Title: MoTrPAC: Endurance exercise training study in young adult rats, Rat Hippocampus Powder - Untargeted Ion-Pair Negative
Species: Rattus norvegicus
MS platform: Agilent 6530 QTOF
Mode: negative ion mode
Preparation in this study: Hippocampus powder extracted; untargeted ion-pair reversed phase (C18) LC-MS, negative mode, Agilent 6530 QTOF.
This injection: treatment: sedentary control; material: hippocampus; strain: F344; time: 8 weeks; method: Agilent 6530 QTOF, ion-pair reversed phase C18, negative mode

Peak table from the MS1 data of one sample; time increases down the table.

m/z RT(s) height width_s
1040.033 878 2.5e3 17
475.167 878 2.2e3 9
505.339 878 1.8e3 6
824.540 878 1.5e3 8
497.306 878 1.4e3 16
767.446 878 1.4e3 5
602.326 878 1.4e3 6
1122.024 878 1.2e3 16
1170.673 878 1.1e3 5
1160.035 878 1.1e3 13
515.289 878 1.1e3 4
527.321 878 1.1e3 8
1076.999 878 9.5e2 7
557.421 879 3.2e3 9
353.195 879 2.8e3 6
730.296 879 2.5e3 6
745.460 879 2.5e3 6
506.197 879 2.4e3 5
518.263 879 1.8e3 7
374.160 879 1.4e3 10
571.319 879 1.4e3 9
793.485 879 1.3e3 5
1196.021 879 1.2e3 17
1038.595 879 1.2e3 7
1120.031 879 1.1e3 11
1112.017 879 1.1e3 17
560.148 879 1.1e3 8
1126.643 879 1.0e3 5
688.214 879 1.0e3 7
1082.619 879 1.0e3 7
837.511 879 9.8e2 5
623.335 880 4.9e3 7
651.070 880 4.9e3 10
809.588 880 4.8e3 16
645.316 880 3.5e3 9
646.318 880 2.7e3 13
900.245 880 1.7e3 7
990.979 880 1.6e3 11
478.141 880 1.6e3 8
551.315 880 1.2e3 9
734.404 881 4.6e3 5
544.272 881 3.2e3 17
815.273 881 2.6e3 6
906.007 881 2.4e3 9
475.173 881 1.7e3 8
685.427 881 1.7e3 6
1062.025 881 1.2e3 14
1088.031 881 1.1e3 8
132.922 881 1.1e3 28
1008.029 881 1.0e3 7
737.053 881 9.9e2 5
953.433 882 4.7e3 9
821.024 882 3.3e3 10
1038.417 882 2.6e3 8
363.175 882 1.8e3 6
725.285 882 1.5e3 12
1123.392 882 1.5e3 9
558.428 882 1.4e3 7
881.439 882 1.4e3 6
882.604 882 1.2e3 9
1038.016 882 1.1e3 15
587.325 882 1.0e3 25
931.453 883 4.3e3 10
494.325 883 3.1e3 17
728.258 883 2.8e3 7
868.555 883 1.2e3 13
1134.032 883 9.9e2 11
953.445 884 4.1e3 6
1129.149 884 2.6e3 7
573.314 884 1.9e3 12
880.441 884 1.4e3 11
728.641 884 1.1e3 11
1002.015 884 1.0e3 5
1106.014 884 1.0e3 7
1126.015 884 9.6e2 12
783.294 885 4.2e3 7
1044.170 885 3.8e3 6
1182.679 885 3.5e3 4
1135.680 885 3.3e3 8
297.153 885 2.6e3 12
1179.704 885 2.2e3 5
822.605 885 2.1e3 20
902.422 885 2.1e3 9
1015.136 885 1.7e3 7
485.277 885 1.7e3 6
1100.034 885 9.9e2 11
1178.038 885 9.6e2 8
786.267 886 4.4e3 7
533.285 886 3.7e3 9
570.329 886 2.9e3 12
930.157 886 2.4e3 8
1137.538 886 2.4e3 5
868.266 886 2.3e3 8
493.337 886 1.9e3 12
1159.521 886 1.8e3 4
871.242 886 1.6e3 9
754.253 886 1.2e3 6
456.332 886 1.2e3 5
471.998 886 1.2e3 26
1100.105 886 1.1e3 12
757.231 886 9.9e2 4
760.204 887 4.9e3 9
522.302 887 4.2e3 7
572.311 887 3.8e3 11
330.264 887 3.0e3 6
253.217 887 2.9e3 7
845.181 887 2.9e3 6
672.252 887 2.7e3 9
725.226 887 1.3e3 8
1152.022 887 1.0e3 7
640.253 888 4.6e3 7
1008.633 888 4.5e3 5
1098.661 888 2.4e3 8
454.264 888 2.3e3 6
637.274 888 2.3e3 4
390.284 888 2.3e3 6
894.457 888 1.9e3 7
742.424 888 1.9e3 7
945.481 888 1.8e3 7
916.439 888 1.8e3 7
967.458 888 1.7e3 9
1181.717 888 1.7e3 9
390.309 888 1.6e3 12
63.993 888 1.4e3 7
882.614 888 1.3e3 12
1142.690 888 1.3e3 9
391.286 888 1.1e3 10
402.297 888 9.6e2 7
494.331 889 2.9e3 9
1137.692 889 2.1e3 5
632.283 889 2.1e3 10
331.235 889 2.0e3 6
957.427 889 1.9e3 5
112.986 889 1.4e3 10
807.480 889 1.2e3 5
407.186 890 4.4e3 6
496.312 890 3.8e3 6
850.468 890 3.6e3 5
779.208 890 3.4e3 6
651.388 890 3.1e3 7
557.424 890 3.1e3 8
872.450 890 3.0e3 5
616.249 890 2.8e3 7
654.301 890 2.7e3 6
955.980 890 2.4e3 16
892.512 890 1.9e3 5
714.297 890 1.8e3 5
558.291 890 1.5e3 20
496.141 890 1.4e3 5
475.328 890 1.4e3 4
949.160 890 1.3e3 5
592.302 890 1.3e3 6
554.453 890 1.2e3 10
588.316 890 1.1e3 16
489.188 890 1.1e3 5
592.252 890 9.6e2 8
701.227 890 9.5e2 9
658.417 891 5.2e3 5
868.518 891 4.5e3 5
690.297 891 4.1e3 4
378.157 891 4.0e3 5
582.281 891 3.2e3 4
721.412 891 3.0e3 5
470.261 891 2.8e3 12
673.357 891 2.4e3 5
1067.606 891 2.1e3 4
826.466 891 1.9e3 4
864.187 891 1.9e3 5
848.449 891 1.8e3 4
818.492 891 1.7e3 4
688.282 891 1.6e3 5
884.251 891 1.3e3 4
1025.562 891 1.3e3 4
728.593 891 1.2e3 21
843.312 891 1.1e3 4
394.228 891 1.1e3 4
711.323 891 1.0e3 5
981.018 892 4.7e3 12
580.116 892 3.3e3 6
928.086 892 3.2e3 4
775.276 892 2.5e3 4
755.208 892 2.3e3 4
143.991 892 1.5e3 19
492.164 892 1.4e3 5
666.094 892 1.3e3 6
824.605 892 1.0e3 19
691.259 893 1.8e3 7
727.591 893 1.2e3 17
832.474 895 2.3e3 14
1069.538 897 9.9e2 6
1047.546 898 2.6e3 4
684.349 899 4.7e3 6
1043.609 899 4.1e3 4
942.103 899 3.4e3 5
586.260 899 3.2e3 5
446.287 899 3.1e3 3
575.373 899 2.5e3 8
631.331 899 2.2e3 7
583.285 899 2.2e3 5
1030.206 899 1.9e3 8
653.292 899 1.9e3 4
1001.564 899 1.8e3 3
766.357 899 1.6e3 5
1153.592 899 1.4e3 3
1128.589 899 1.3e3 5
925.165 899 1.3e3 8
143.992 899 1.3e3 8
1172.650 899 1.2e3 4
860.253 900 3.2e3 8
656.267 900 2.8e3 9
570.329 900 2.7e3 8
755.210 900 2.3e3 7
568.333 900 2.1e3 6
945.230 900 2.1e3 8
769.327 900 1.7e3 7
840.187 900 1.6e3 5
671.238 900 1.5e3 6
491.323 900 1.4e3 9
1149.652 900 1.3e3 5
1053.341 900 1.2e3 7
700.415 900 1.1e3 7
533.288 900 1.0e3 6
570.287 901 3.9e3 9
612.360 901 2.7e3 5
741.243 901 1.3e3 5
558.297 901 1.2e3 5
543.308 901 1.2e3 7
1115.186 901 1.1e3 7
387.027 901 1.0e3 8
545.282 901 9.9e2 6
981.018 902 4.8e3 8
1181.723 902 4.2e3 8
775.276 902 2.9e3 8
730.621 902 2.9e3 8
810.599 902 1.8e3 8
476.278 902 1.6e3 5
667.624 902 1.6e3 8
621.305 902 1.5e3 6
540.335 902 1.2e3 5
578.346 903 5.0e3 7
591.291 903 2.8e3 6
362.237 903 2.6e3 6
573.306 903 2.2e3 7
493.339 903 1.7e3 7
849.201 903 1.4e3 5
519.366 903 1.3e3 4
425.180 903 1.1e3 4
576.377 903 1.1e3 7
861.252 903 1.1e3 6
823.613 903 1.0e3 8
1052.624 904 3.1e3 6
1137.698 904 2.6e3 8
337.206 904 2.5e3 5
327.195 904 2.4e3 5
679.248 904 2.1e3 8
312.172 904 1.3e3 8
868.561 904 1.2e3 7
565.277 904 1.1e3 4
787.610 904 1.1e3 8
660.345 904 1.0e3 7
390.311 904 9.6e2 8
682.282 905 4.1e3 4
1096.647 905 3.6e3 7
494.298 905 3.4e3 93
470.261 905 2.7e3 8
1093.673 905 2.3e3 7
307.194 905 2.1e3 3
647.319 905 1.9e3 12
679.306 905 1.9e3 4
1008.594 905 1.8e3 6
594.133 905 1.7e3 5
497.315 905 1.5e3 8
656.833 905 1.3e3 5
671.357 905 1.3e3 5
882.618 905 1.1e3 8
1098.652 905 1.0e3 7
964.569 905 9.5e2 6
545.261 908 1.2e3 4
112.978 908 1.2e3 4
684.292 908 9.9e2 7
556.309 909 4.5e3 8
1005.544 909 2.2e3 3
389.309 913 2.9e3 26
911.763 913 1.8e3 4
571.855 913 1.8e3 4
568.328 913 1.7e3 12
469.284 913 1.7e3 6
502.293 913 1.7e3 6
971.189 913 1.6e3 4
822.610 913 1.5e3 13
523.291 913 1.4e3 4
500.279 913 1.3e3 7
486.877 913 1.2e3 4
563.272 914 4.6e3 5
923.247 914 4.4e3 5
527.337 914 3.4e3 5
648.249 914 2.8e3 5
570.330 914 2.8e3 7
673.371 914 2.6e3 6
1093.204 914 2.3e3 4
716.256 914 2.2e3 5
607.336 914 2.2e3 5
801.235 914 2.1e3 5
543.325 914 2.1e3 7
458.350 914 2.1e3 7
886.212 914 1.9e3 4
1178.178 914 1.8e3 5
1189.665 914 1.7e3 4
999.641 914 1.6e3 4
549.321 914 1.5e3 4
747.346 914 1.5e3 5
733.225 914 1.4e3 4
804.253 914 1.2e3 4
461.365 914 1.1e3 7
1068.651 914 1.1e3 14
818.204 914 1.1e3 5
1056.165 914 1.0e3 5
554.005 914 1.0e3 6
546.304 915 4.4e3 6
687.384 915 4.2e3 6
1008.224 915 3.9e3 5
1104.683 915 2.9e3 7
684.409 915 2.9e3 7
750.318 915 2.1e3 5
760.429 915 1.7e3 5
566.502 915 1.5e3 8
513.311 915 1.5e3 5
631.336 915 1.4e3 6
561.353 915 1.1e3 5
628.366 915 1.1e3 7
526.458 915 1.0e3 7
387.027 915 1.0e3 9
622.234 916 2.4e3 5
544.280 916 2.2e3 9
670.392 916 1.9e3 8
792.191 916 1.6e3 4
1126.610 916 1.6e3 6
707.211 916 1.4e3 6
1026.317 916 1.4e3 10
482.333 916 1.3e3 5
632.342 916 1.1e3 6
537.256 917 4.9e3 7
1004.337 917 4.1e3 8
534.282 917 3.3e3 6
1152.166 917 2.9e3 12
1019.650 917 2.6e3 7
664.414 917 2.3e3 8
727.414 917 2.2e3 10
1166.691 917 2.2e3 9
528.475 917 2.2e3 18
1023.646 917 1.9e3 6
1164.707 917 1.5e3 5
1117.568 917 1.5e3 5
720.409 917 1.2e3 7
652.382 917 1.2e3 10
1041.634 917 1.1e3 10
616.281 917 1.1e3 13
1108.622 917 1.0e3 4
667.348 917 1.0e3 8
1075.686 918 5.2e3 12
948.612 918 4.1e3 10
1122.664 918 3.2e3 7
309.205 918 3.2e3 7
950.386 918 3.2e3 7
605.478 918 2.9e3 6
806.305 918 2.4e3 11
1119.689 918 1.6e3 9
394.182 918 1.6e3 7
894.256 918 1.4e3 12
1077.692 918 1.3e3 11
439.297 918 1.3e3 4
891.284 918 1.2e3 13
141.017 918 1.1e3 19
472.234 918 1.0e3 12
727.644 918 1.0e3 25
718.354 919 4.2e3 9
312.178 919 3.3e3 6
1131.681 919 2.7e3 7
983.210 919 2.1e3 10
530.304 919 2.0e3 7
804.537 919 1.9e3 5
803.330 919 1.8e3 9
391.207 919 1.5e3 4
806.500 919 1.5e3 9
455.410 919 1.5e3 4
351.221 919 1.3e3 6
800.355 919 1.1e3 11
1126.688 919 1.1e3 8
476.185 919 1.1e3 6
484.277 919 9.5e2 16
1031.636 920 5.1e3 7
724.302 920 5.0e3 9
143.991 920 3.1e3 12
809.279 920 2.5e3 10
807.509 920 2.5e3 6
820.517 920 1.5e3 17
1153.165 920 1.0e3 24
205.083 920 1.0e3 6
321.211 921 4.1e3 6
1045.665 921 3.5e3 6
